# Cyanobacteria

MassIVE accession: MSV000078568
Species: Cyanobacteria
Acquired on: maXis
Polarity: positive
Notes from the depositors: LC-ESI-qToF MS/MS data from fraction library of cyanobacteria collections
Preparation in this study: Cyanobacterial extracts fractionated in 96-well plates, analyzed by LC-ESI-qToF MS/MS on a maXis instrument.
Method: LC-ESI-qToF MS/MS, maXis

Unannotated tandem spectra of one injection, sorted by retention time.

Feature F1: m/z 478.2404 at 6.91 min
strong (>30%): 476.302 175.094 202.084 143.091 458.329 184.979 309.196 305.127 475.815 233.185 398.170 295.854 356.140 409.143 432.226 161.080 394.853 444.349 171.077 363.195 397.107 181.126 209.110 344.905 358.197 426.304 169.073 301.170 188.062 397.142 421.097 279.184 401.258 446.199 475.317 186.064

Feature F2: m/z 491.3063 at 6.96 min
strong (>30%): 288.920 453.802 489.385 453.295 489.352 471.154 485.786 242.109 337.936 419.893 285.132 360.249 489.296 346.982 374.089 442.301 488.324 284.328 489.491 310.915 431.285 454.154 259.144 293.237 294.072 411.170 431.845 489.059 293.990 294.151 365.143 444.208 482.672
medium (5-30%): 356.912

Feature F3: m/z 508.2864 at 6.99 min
strong (>30%): 506.264 304.887 478.235
medium (5-30%): 368.975 481.160 248.933 275.197 234.027 305.109 421.345 173.085 424.173 471.063 383.151 376.321 449.790 226.917 260.915 306.892 411.194 220.183 276.066 349.184 467.312 369.086 370.946 311.122 383.178 166.079 243.949 349.317 354.365 379.154 463.259 472.299 199.098

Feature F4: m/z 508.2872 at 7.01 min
strong (>30%): 506.264
medium (5-30%): 194.081 254.097 133.083 210.101 109.099 270.061 281.119 226.959 397.106 505.282 231.068 279.077 150.059 191.029 386.928 505.330 151.070 329.161 346.767 442.737 286.878 474.282 505.221 276.933 288.915 288.941 155.099 312.672 325.097 387.159 398.893 506.349 499.475 359.230 473.377

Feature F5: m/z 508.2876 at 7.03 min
strong (>30%): 506.264 506.362
medium (5-30%): 235.097 441.297 468.203 445.261 444.908 209.037 460.107 200.976 408.707 270.309 407.248 478.274 175.070 421.227 311.196 369.109 445.795 308.187 328.858 473.303 480.261 233.087 288.907 170.089 326.897 505.123 230.052 371.890 387.319 322.765 441.657 264.144 272.184 439.234

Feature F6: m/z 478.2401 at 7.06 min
strong (>30%): 476.234
medium (5-30%): 197.107 339.233 298.919 397.345 449.277 409.876 463.178 205.117 280.199 338.723 476.292 263.239 432.321 457.282 324.990 225.036 319.911 200.043 388.813 418.235 412.180

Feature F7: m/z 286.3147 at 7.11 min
strong (>30%): 284.328 284.294
medium (5-30%): 160.839 268.293 171.120 268.897 260.879 273.146 243.231 281.956 141.157 268.316 225.080 150.139 155.081 215.106 232.057 270.168 128.155 284.116 70.014 223.125 117.090 220.928

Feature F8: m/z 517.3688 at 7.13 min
strong (>30%): 515.270 483.454 311.933 219.133 215.147 259.131 428.958 305.151 486.263 119.084 490.331 383.092 489.327 226.947 370.873 425.863 515.223 347.285 498.190 514.803 204.105 302.144 503.298 515.360 190.875 215.060 322.850 485.289 511.435 514.320 421.169 448.294 450.974 453.132 453.174 249.137

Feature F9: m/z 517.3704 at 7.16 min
strong (>30%): 243.940 458.231 503.303 466.267 146.116 414.777 486.979 507.231 239.090 279.182 514.311 331.650 510.370 338.913 393.280 394.204 514.203 285.975 382.851 472.199 499.315 168.008 188.072 245.151 424.104 449.002 460.227 133.092 485.794 489.325 129.985 350.874 109.105 323.291 393.920 482.252

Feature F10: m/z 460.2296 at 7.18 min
strong (>30%): 155.025 279.187 156.026 415.213 157.026 457.300
medium (5-30%): 426.220 318.051 374.851 316.116 285.053 408.204 458.405 427.348 218.050 284.254 367.138 189.160 414.217 151.068 170.052 228.175 399.207 450.209 418.731 425.231 207.177 176.114 308.939 389.236 368.932 373.180 457.268 343.918 213.155 255.947

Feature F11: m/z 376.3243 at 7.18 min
strong (>30%): 374.204 294.011 333.221 264.321 295.191 374.277 189.092 373.253 343.228

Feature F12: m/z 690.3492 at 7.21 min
strong (>30%): 632.297 478.231 399.266 460.226 634.291 688.302 633.300 209.115 462.216
medium (5-30%): 424.239 520.241 226.949 217.073 522.240 619.853 279.200 615.311 398.265 627.109 216.921 253.092 463.231 337.274 141.077 301.142 461.228 479.237 445.240 472.537 484.151 520.337 625.331 658.320 672.320 288.921 432.214

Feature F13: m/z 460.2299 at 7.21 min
strong (>30%): 155.026 458.320 426.226 136.075 163.147 384.231 276.168 127.032 223.164 392.897 157.016 254.135 373.211 458.244 91.077 279.191 157.033 274.151 316.247 401.226 296.867 300.076 354.890 370.234 263.038 416.222 433.239 189.089 211.146 361.183 380.215 414.203
medium (5-30%): 224.027 336.923 457.298

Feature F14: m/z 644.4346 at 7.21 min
strong (>30%): 419.288 475.307 431.321 420.287 421.293
medium (5-30%): 432.328 279.922 615.224 322.904 641.535 598.729 156.993 262.919 421.754 366.147 444.841 640.351 226.956 550.313 633.931 195.097 233.145 331.172 642.285 642.463 422.220 527.882 524.746 509.880 602.040 626.406 642.413 640.435 641.335 476.303

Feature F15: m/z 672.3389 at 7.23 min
strong (>30%): 235.091 153.091 195.101 460.212
medium (5-30%): 165.075 506.287 620.315 670.407 317.180 507.269 236.096 217.082 443.265 572.106 660.724 669.406 373.143 218.145 238.052 480.247 619.330 201.050 278.210 345.220 669.365 105.067 305.138 333.015 457.376 223.099 473.174 536.119 624.352 628.746 226.948 275.079

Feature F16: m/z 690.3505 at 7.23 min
strong (>30%): 632.293 633.302 520.243 521.244
medium (5-30%): 634.284 480.221 478.229 521.278 193.084 462.224 460.222 687.465 249.156 148.072 635.299 479.249 150.089 398.273 579.676 624.798 373.893 432.229 288.915 323.206 376.318 433.228 461.224 636.310 688.301 661.333 686.463 360.900 645.111 687.423 688.505 419.217

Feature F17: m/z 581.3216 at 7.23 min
strong (>30%): 553.277 494.263 493.258 495.271 421.239 422.246 552.271 554.289 449.269 508.275 406.225 407.229
medium (5-30%): 392.310 578.340 479.198 553.353 564.377 457.265 408.224 438.255 480.244 568.588 197.149 345.168 393.143 423.244 409.228 417.222 417.771 565.328 297.122 362.937 465.234 539.369 203.087 434.239

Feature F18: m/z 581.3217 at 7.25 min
strong (>30%): 553.279 494.266 421.238
medium (5-30%): 493.256 479.244 422.237 524.243 554.282 555.294 465.227 433.245 507.278 495.280 393.210 188.100 436.255 549.302 551.786 399.204 546.832 323.188 562.318 564.964 467.240 481.260 509.289 564.330 301.177 352.196 407.245 421.445 520.284 552.268 435.251 281.129 430.911

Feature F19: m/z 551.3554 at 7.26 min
strong (>30%): 549.300 523.303 177.112 237.171 380.273 283.159 327.193 549.246 222.134 254.097 548.848 145.012 233.155 349.907 461.241 506.234 175.086 415.038 343.923 491.277 522.256 481.264 485.278 548.366

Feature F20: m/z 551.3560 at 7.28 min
strong (>30%): 551.348
medium (5-30%): 213.988 155.067 398.834 549.295 478.702 226.946 463.280 426.268 242.922 403.250 490.765 490.955 133.067 481.255 511.370 385.837 189.183 454.894 549.359 263.979 326.165 396.881 508.264 265.952 381.276 470.079 513.316 185.061 279.903 327.157 159.118 220.938 350.901 164.070 198.955

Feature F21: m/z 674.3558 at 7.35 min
strong (>30%): 442.254 659.292 611.115 443.261 672.285 434.264 590.088 248.136 660.524 363.195 219.106 659.665 413.219 478.227 524.779 226.950 349.181 424.256 172.115 220.178 425.233 653.871 173.132 200.952 430.895 454.134 120.990 221.139 265.171 639.447 655.404 659.497 337.107 401.159 446.859 526.348

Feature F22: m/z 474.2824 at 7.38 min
strong (>30%): 472.261 174.026 441.258 450.299 339.281 351.136 174.094 255.120 322.869 454.312 306.175 316.114 250.827 286.012 296.940 325.288 407.209 165.050 452.092 243.220 243.940 222.146 218.048 272.976 405.207 447.175 268.960 352.293 384.840 423.301 471.301

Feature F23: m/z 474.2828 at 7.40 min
strong (>30%): 393.300 426.797 471.344 332.158 339.254 472.247 305.130 469.380 207.168 214.095 459.278 254.160 385.906 146.068 335.365 471.248 190.092

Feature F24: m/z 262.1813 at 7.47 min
strong (>30%): 204.977 220.030 149.022 260.286 205.159 259.067 202.129 217.880 237.115 181.890 242.869 150.140 245.974 256.077 221.194 210.892

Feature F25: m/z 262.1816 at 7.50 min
strong (>30%): 215.104 197.977 219.102 220.077 107.969 260.283 260.161

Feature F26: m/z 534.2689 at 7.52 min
strong (>30%): 275.202 531.389 330.911 532.344 532.284 532.405 434.729 298.166 159.118 142.069 530.842 275.237 226.947 496.061 466.896 375.303 438.259 421.199 153.086 421.273 529.284 264.924 276.209 435.202 454.244 181.123 465.808 513.347 178.218 460.258 476.014 498.996 129.985 269.848 301.142 473.369

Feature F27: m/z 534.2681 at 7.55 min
strong (>30%): 532.280 275.193 398.210 429.804 265.964 531.828
medium (5-30%): 199.062 334.291 467.020 147.112 487.903 523.498 319.256 416.783 226.952 328.133 475.185 160.116 163.107 277.205 312.314 179.138 157.081 163.148 293.210 531.291 457.256 131.063 274.722 297.049 161.077 286.858 444.103 409.251 449.214 459.250

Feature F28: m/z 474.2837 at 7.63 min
strong (>30%): 459.297 181.947 229.121 289.202 243.959 196.080 372.851 375.685 470.403 357.054 202.990 226.945 325.241 201.036 313.201 452.464 171.035 444.956 472.344 471.323

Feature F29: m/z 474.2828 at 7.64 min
strong (>30%): 472.338

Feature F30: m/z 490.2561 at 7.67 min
strong (>30%): 158.967 397.817 473.256 259.952 406.960 120.079 424.170 319.125 242.280 147.078 169.065 386.153 424.207 458.790 488.307 433.750 352.891 262.158 425.142

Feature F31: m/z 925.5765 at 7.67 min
strong (>30%): 474.275 476.271
medium (5-30%): 475.278 477.273

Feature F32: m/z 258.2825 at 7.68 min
strong (>30%): 256.262
medium (5-30%): 200.136 255.276 123.115 217.137 178.120 196.166 130.119 231.138 240.172 137.098 117.067 102.105
weak (<5%): 141.091 102.090 121.100 220.210 255.775 232.999 189.163

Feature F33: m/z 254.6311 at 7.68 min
strong (>30%): 178.005 123.097 147.114 247.125 207.183 238.143 242.116 223.114 230.101 243.117 189.158 151.110 201.123 216.016 149.130

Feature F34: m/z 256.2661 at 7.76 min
strong (>30%): 189.167 251.751 137.107 156.139 91.052 103.064 202.137 127.112 254.166 161.052 173.131 120.983 164.937 190.163 198.856 238.235 199.120 114.124 166.993 245.893 156.047 177.085 214.911 207.172

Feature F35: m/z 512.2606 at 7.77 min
strong (>30%): 473.246 510.549 278.013 213.030 509.555 418.311 423.484 197.039 233.062 445.328 280.982 451.798 493.412 226.950

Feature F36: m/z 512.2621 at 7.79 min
strong (>30%): 121.099 509.214 510.586 185.130 194.075 410.063 329.161 481.806 472.052 423.800 510.383 215.033 215.070 232.053 376.178 501.376 306.885 354.657 374.450 221.138 230.064 275.210 510.255 243.934 387.225 444.795 191.073 333.152 131.085 226.956 301.073 343.236 493.273 264.930 265.942 327.203

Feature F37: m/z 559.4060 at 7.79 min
strong (>30%): 321.197 421.250 137.082 243.104 467.794 479.694 557.432 456.502 226.944 430.873 395.822 556.256 246.089 256.020 220.925 501.269 240.190 376.321 403.233 240.878 287.144 460.017 432.759 544.436 422.250 557.313

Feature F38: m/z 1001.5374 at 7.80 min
strong (>30%): 512.251 513.251 514.252
medium (5-30%): 515.247 391.978 559.393 515.318
weak (<5%): 475.023 711.837 94.931 326.056 954.739 509.569 635.806 831.858 226.947 357.030 506.250 439.346 557.319 652.882 660.650 931.270 406.248 586.412 430.914 214.086 437.134 294.933 911.262 936.787 421.227 443.012 508.572 716.341 516.267

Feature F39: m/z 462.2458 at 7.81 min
strong (>30%): 264.927 226.127 243.943 255.931 393.207 335.197 411.335 139.075 157.003 317.037 171.066 214.255 288.928 415.856 420.741 444.367 249.153 390.860 327.945 211.204 244.898 325.237 232.049 244.148 324.896 369.832 373.211 373.931 377.124 245.188 257.120 294.287 354.200 444.845 460.286 387.237

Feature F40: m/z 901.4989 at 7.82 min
strong (>30%): 462.236
medium (5-30%): 464.236 463.241 465.240
weak (<5%): 462.294 466.532 466.234 265.118 467.542 80.065 559.780 226.943 775.267 462.931 760.459 420.166 560.868 746.370 827.450 494.554 294.926 462.150 206.015 389.233 461.858 461.983 583.746 414.239 845.010 465.116 468.143 515.267 201.080 464.065 807.697 851.816
